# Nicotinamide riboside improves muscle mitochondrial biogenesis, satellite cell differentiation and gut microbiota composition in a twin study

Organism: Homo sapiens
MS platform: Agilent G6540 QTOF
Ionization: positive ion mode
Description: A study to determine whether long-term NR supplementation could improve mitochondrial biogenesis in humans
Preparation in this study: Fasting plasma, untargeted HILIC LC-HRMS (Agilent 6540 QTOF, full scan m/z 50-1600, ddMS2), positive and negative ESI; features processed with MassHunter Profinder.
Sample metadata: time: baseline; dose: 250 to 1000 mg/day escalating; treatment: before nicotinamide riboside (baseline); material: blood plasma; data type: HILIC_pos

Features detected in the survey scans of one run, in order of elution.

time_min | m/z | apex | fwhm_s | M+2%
0.24 | 195.185 | 1.0e3 | 2 | -
0.24 | 72.044 | 8.7e2 | 7 | -
0.24 | 216.196 | 6.4e2 | 4 | -
0.24 | 365.347 | 5.8e2 | 8 | -
0.25 | 316.321 | 8.1e2 | 10 | -
0.25 | 223.216 | 6.3e2 | 5 | -
0.25 | 185.127 | 5.5e2 | 8 | -
0.25 | 296.230 | 4.4e2 | 6 | -
0.25 | 528.435 | 4.2e2 | 4 | -
0.25 | 572.449 | 4.0e2 | 4 | -
0.26 | 337.144 | 6.4e2 | 9 | -
0.26 | 145.075 | 5.2e2 | 16 | -
0.26 | 563.465 | 4.8e2 | 4 | -
0.26 | 340.284 | 4.7e2 | 14 | -
0.26 | 211.145 | 4.7e2 | 14 | -
0.27 | 148.112 | 1.3e3 | 13 | -
0.27 | 126.110 | 6.4e2 | 10 | -
0.27 | 379.321 | 5.6e2 | 4 | -
0.27 | 200.163 | 5.4e2 | 10 | -
0.27 | 156.139 | 5.3e2 | 10 | -
0.27 | 349.292 | 5.3e2 | 4 | -
0.27 | 209.164 | 5.3e2 | 10 | -
0.27 | 153.139 | 5.0e2 | 7 | -
0.27 | 484.407 | 3.8e2 | 6 | -
0.27 | 167.119 | 3.8e2 | 4 | -
0.29 | 251.184 | 6.9e2 | 11 | -
0.29 | 454.375 | 6.9e2 | 15 | -
0.29 | 199.180 | 5.6e2 | 13 | -
0.29 | 181.170 | 5.1e2 | 13 | -
0.29 | 240.198 | 4.2e2 | 11 | -
0.29 | 184.143 | 3.8e2 | 3 | -
0.30 | 239.151 | 1.1e3 | 6 | -
0.30 | 178.159 | 6.3e2 | 20 | -
0.30 | 498.399 | 5.7e2 | 9 | -
0.30 | 163.131 | 5.1e2 | 6 | -
0.30 | 659.511 | 5.0e2 | 6 | -
0.31 | 243.288 | 1.1e3 | 13 | -
0.31 | 243.207 | 7.0e2 | 16 | -
0.31 | 410.346 | 4.8e2 | 12 | -
0.31 | 133.076 | 4.5e2 | 9 | -
